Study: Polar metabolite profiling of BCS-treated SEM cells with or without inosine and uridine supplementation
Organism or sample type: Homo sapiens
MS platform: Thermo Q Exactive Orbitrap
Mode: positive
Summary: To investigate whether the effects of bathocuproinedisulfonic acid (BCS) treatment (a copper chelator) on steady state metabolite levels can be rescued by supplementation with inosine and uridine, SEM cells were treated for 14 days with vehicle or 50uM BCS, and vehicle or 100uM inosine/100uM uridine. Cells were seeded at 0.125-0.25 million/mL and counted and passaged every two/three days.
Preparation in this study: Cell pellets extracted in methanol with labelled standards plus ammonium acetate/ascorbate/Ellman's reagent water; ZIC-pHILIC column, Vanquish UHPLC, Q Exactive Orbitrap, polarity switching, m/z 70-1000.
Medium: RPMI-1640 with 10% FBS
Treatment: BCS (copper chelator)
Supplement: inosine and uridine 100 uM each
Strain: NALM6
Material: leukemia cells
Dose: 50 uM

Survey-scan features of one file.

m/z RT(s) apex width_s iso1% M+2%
384.295 292 1.8e5 52 - -
376.259 292 1.8e5 17 - -
673.410 292 1.5e5 9 - -
533.387 292 1.1e5 28 - -
584.356 293 2.8e5 25 - -
628.883 293 2.7e5 20 62 -
84.620 293 1.8e5 14 - -
540.331 293 1.5e5 14 - -
771.569 293 1.4e5 12 - -
807.571 293 1.3e5 28 - -
650.395 294 4.6e5 18 - -
672.408 294 4.3e5 17 71 -
738.446 294 3.0e5 23 73 -
813.682 294 2.8e5 39 - -
760.460 294 2.3e5 16 - -
312.114 294 1.8e5 53 - -
310.110 294 1.6e5 53 - -
198.087 294 1.4e5 12 - -
838.627 294 1.3e5 30 - -
748.614 294 1.1e5 32 - -
694.420 295 3.1e5 21 49 -
606.369 295 2.9e5 24 70 -
814.629 295 2.5e5 46 51 -
792.588 295 2.4e5 38 - -
87.399 295 1.7e5 8 - -
720.551 295 1.6e5 43 - -
421.258 295 1.4e5 13 - -
443.272 295 1.4e5 12 - -
377.233 295 1.3e5 10 - -
277.200 295 1.1e5 9 - -
275.069 295 1.1e5 9 - -
696.436 295 1.1e5 14 - -
123.092 297 5.6e5 15 - -
648.379 297 4.5e5 20 41 -
460.203 297 3.9e5 76 - -
112.050 297 3.3e5 18 - -
705.583 297 2.1e5 31 - -
780.456 297 2.1e5 21 - -
151.056 297 2.0e5 20 - -
289.072 297 1.8e5 31 - -
